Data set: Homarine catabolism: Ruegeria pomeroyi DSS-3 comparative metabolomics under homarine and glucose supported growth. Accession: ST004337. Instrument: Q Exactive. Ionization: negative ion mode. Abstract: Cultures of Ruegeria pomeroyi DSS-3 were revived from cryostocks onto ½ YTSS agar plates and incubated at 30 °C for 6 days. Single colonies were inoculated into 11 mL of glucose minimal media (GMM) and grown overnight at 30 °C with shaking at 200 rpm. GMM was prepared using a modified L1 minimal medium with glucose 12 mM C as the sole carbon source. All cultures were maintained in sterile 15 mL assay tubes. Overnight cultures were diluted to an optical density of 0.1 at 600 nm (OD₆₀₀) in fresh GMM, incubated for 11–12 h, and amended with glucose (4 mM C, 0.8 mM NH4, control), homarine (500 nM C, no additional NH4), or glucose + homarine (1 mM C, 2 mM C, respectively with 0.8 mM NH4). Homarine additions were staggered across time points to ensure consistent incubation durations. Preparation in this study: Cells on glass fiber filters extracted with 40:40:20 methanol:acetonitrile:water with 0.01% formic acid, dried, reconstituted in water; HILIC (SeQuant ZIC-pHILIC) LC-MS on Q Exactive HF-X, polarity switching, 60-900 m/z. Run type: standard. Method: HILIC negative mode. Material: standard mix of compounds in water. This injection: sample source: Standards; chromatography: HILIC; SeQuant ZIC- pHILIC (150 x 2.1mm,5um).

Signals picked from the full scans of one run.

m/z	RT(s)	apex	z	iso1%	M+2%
184.0620	394	5.0e4	-	-	-
156.0558	394	4.3e4	-	-	-
294.1794	394	3.8e4	-	-	-
61.0169	395	1.2e5	-	-	-
172.9863	395	3.7e4	-	-	-
315.0336	396	4.7e4	-	-	-
136.0505	397	2.4e5	-	-	-
146.0714	397	1.4e5	-	-	-
144.0557	397	1.1e5	-	-	-
133.0591	397	6.4e4	-	-	-
135.0553	397	5.9e4	-	-	-
216.0886	397	5.5e4	-	-	-
98.0347	397	5.5e4	-	-	-
164.0457	397	5.3e4	-	-	-
85.0394	397	4.1e4	-	-	-
220.0082	397	4.0e4	-	-	-
87.0439	397	1.6e5	-	-	-
293.0517	397	1.2e5	-	-	-
90.0085	397	6.3e4	-	-	-
89.0133	397	5.1e4	-	-	-
129.0545	397	4.5e4	-	-	-
77.9683	397	3.7e4	-	-	-
486.0654	398	9.7e4	-	-	-
88.9868	398	4.5e4	-	-	-
134.0713	399	9.5e4	-	-	-
539.1324	399	4.5e4	-	-	-
346.1188	399	4.5e4	-	-	-
61.0169	400	1.1e5	-	-	-
139.0503	400	4.9e4	-	-	-
164.0344	400	4.5e4	-	-	-
164.0820	400	4.3e4	-	-	-
138.0185	401	7.5e4	-	-	-
657.0976	401	5.3e4	-	-	-
136.0271	401	5.2e4	-	-	-
350.0270	402	1.4e5	-	-	-
200.0936	402	5.9e4	-	-	-
140.0455	402	5.5e4	-	-	-
290.0004	402	3.9e4	-	-	-
61.0039	403	6.3e4	-	-	-
66.0085	404	1.2e5	-	-	-
110.0429	404	5.1e4	-	-	-
157.0119	405	2.6e5	1	12	-
194.9052	405	1.7e5	-	-	-
502.0102	405	5.3e4	-	-	-
467.0703	405	4.0e4	-	-	-
61.0006	407	2.8e5	-	-	-
621.1556	408	6.0e4	-	-	-
78.9656	408	4.1e4	-	-	-
330.0501	408	1.1e5	-	-	-
157.0862	408	4.5e4	-	-	-
126.9039	408	3.7e4	-	-	-
160.0507	409	5.9e4	-	-	-
108.0385	409	5.9e4	-	-	-
89.0132	409	5.2e4	-	-	-
146.0349	409	5.1e4	-	-	-
191.0932	409	4.8e4	-	-	-
171.0667	410	1.9e5	-	-	-
173.0459	410	8.7e4	-	-	-
133.0396	410	6.0e4	-	-	-
90.0085	410	5.8e4	-	-	-
135.0554	410	5.8e4	-	-	-
161.0459	410	5.6e4	-	-	-
200.0936	410	5.0e4	-	-	-
203.0933	410	4.8e4	-	-	-
148.0506	411	2.1e5	-	-	-
133.0589	411	7.4e4	-	-	-
216.0883	411	6.8e4	-	-	-
61.0170	411	5.5e4	-	-	-
174.0777	411	4.8e4	-	-	-
190.0729	411	3.8e4	-	-	-
145.0509	412	3.6e5	-	-	-
136.0505	412	2.2e5	-	-	-
123.0552	412	2.1e5	-	-	-
131.0352	412	1.9e5	-	-	-
133.0509	412	1.7e5	-	-	-
66.0085	412	1.5e5	-	-	-
138.0662	412	1.5e5	-	-	-
163.0616	412	1.4e5	-	-	-
122.0348	412	1.3e5	-	-	-
162.0664	412	1.1e5	-	-	-
146.0713	412	1.1e5	-	-	-
114.0184	412	1.1e5	-	-	-
108.0191	412	9.2e4	-	-	-
127.0502	412	6.0e4	-	-	-
119.0603	412	5.9e4	-	-	-
117.0909	412	5.6e4	-	-	-
185.0822	412	5.6e4	-	-	-
226.8621	412	5.3e4	-	-	-
110.0429	412	4.9e4	-	-	-
119.0239	412	4.8e4	-	-	-
283.0117	412	4.8e4	-	-	-
98.0347	412	4.7e4	-	-	-
210.0781	412	4.5e4	-	-	-
123.0665	412	4.4e4	-	-	-
61.0094	412	4.3e4	-	-	-
61.0264	412	4.1e4	-	-	-
151.0615	412	3.8e4	-	-	-
76.9867	413	9.0e4	-	-	-
94.0286	413	6.3e4	-	-	-
61.0010	414	1.8e5	-	-	-
476.0257	416	4.6e4	-	-	-
272.9720	417	1.7e5	-	-	-
454.0439	417	9.0e4	-	-	-
129.0546	417	4.7e4	-	-	-
106.9796	418	1.9e5	-	-	-
146.9723	418	9.6e4	-	-	-
122.9746	418	9.4e4	-	-	-
79.9561	419	2.2e5	-	-	-
172.0620	419	5.3e4	-	-	-
74.9923	419	4.8e4	-	-	-
298.9564	419	1.5e5	-	-	-
125.9896	419	9.9e4	-	-	-
493.0950	419	8.0e4	-	-	-
67.0289	419	5.7e4	-	-	-
376.9339	419	5.5e4	-	-	-
392.0290	420	7.0e4	-	-	-
71.0126	420	4.8e4	-	-	-
369.0608	420	4.4e4	-	-	-
250.9899	420	4.0e4	-	-	-
214.0800	421	1.3e5	-	-	-
126.9945	422	1.2e5	-	-	-
209.9684	422	5.2e4	-	-	-
420.0968	424	4.0e4	-	-	-
226.8577	425	4.8e4	-	-	-
61.0168	426	1.5e5	-	-	-
440.0843	426	6.5e4	-	-	-
214.0811	428	1.3e5	-	-	-
186.9651	428	5.0e4	-	-	-
78.9657	428	3.8e4	-	-	-
144.9567	429	6.3e4	-	-	-
74.9925	429	5.9e4	-	-	-
61.0260	429	5.8e4	-	-	-
336.0792	430	6.9e4	-	-	-
138.0187	430	5.6e4	-	-	-
134.0349	431	3.4e5	-	-	-
136.0505	431	3.4e5	-	-	-
163.0616	431	3.4e5	-	-	-
122.0348	431	3.0e5	-	-	-
118.0399	431	2.8e5	-	-	-
150.0663	431	2.8e5	-	-	-
65.9973	431	2.3e5	-	-	-
175.0617	431	2.2e5	-	-	-
135.0665	431	1.9e5	-	-	-
162.0664	431	1.9e5	-	-	-
134.0461	431	1.7e5	-	-	-
177.0773	431	1.6e5	-	-	-
119.0239	431	1.4e5	-	-	-
97.0395	431	1.4e5	-	-	-
108.0555	431	1.4e5	-	-	-
189.0773	431	1.3e5	-	-	-
152.0456	431	1.2e5	-	-	-
149.0458	431	1.2e5	-	-	-
164.0456	431	1.2e5	-	-	-
137.0346	431	1.1e5	-	-	-
148.0618	431	1.1e5	-	-	-
161.0459	431	1.1e5	-	-	-
160.0620	431	9.6e4	-	-	-
61.0359	431	9.6e4	-	-	-
126.9039	431	8.2e4	-	-	-
216.0885	431	7.7e4	-	-	-
123.0188	431	7.6e4	-	-	-
140.0454	431	7.6e4	-	-	-
150.0299	431	7.3e4	-	-	-
191.0567	431	7.1e4	-	-	-
201.0774	431	7.1e4	-	-	-
135.0553	431	6.9e4	-	-	-
110.0236	431	6.4e4	-	-	-
110.0429	431	5.8e4	-	-	-
139.0503	431	5.7e4	-	-	-
177.0404	431	5.7e4	-	-	-
294.1088	431	4.6e4	-	-	-
158.0463	431	4.5e4	-	-	-
157.0113	431	3.7e4	-	-	-
113.0345	432	6.2e4	-	-	-
171.1018	433	4.3e4	-	-	-
94.0034	433	4.2e4	-	-	-
206.1625	433	3.7e4	-	-	-
146.0237	435	3.7e4	-	-	-
226.8530	436	3.9e4	-	-	-
188.9387	438	4.0e4	-	-	-
254.0644	439	5.3e4	-	-	-
136.9904	439	3.7e4	-	-	-
129.0183	441	4.7e4	-	-	-
158.0715	441	4.3e4	-	-	-
325.1843	441	3.7e4	-	-	-
100.9449	441	1.3e5	-	-	-
585.2143	441	6.7e4	-	-	-
61.0167	441	6.3e4	-	-	-
72.9918	441	5.1e4	-	-	-
162.9592	441	4.2e4	-	-	-
503.1913	441	4.0e4	-	-	-
61.0098	442	3.9e4	-	-	-
188.0924	443	7.6e4	-	-	-
127.0502	443	6.9e4	-	-	-
123.0665	443	5.1e4	-	-	-
105.0446	444	3.1e5	-	-	-
130.0400	444	2.9e5	-	-	-
171.0667	444	2.8e5	-	-	-
131.0353	444	2.7e5	-	-	-
159.0667	444	2.4e5	-	-	-
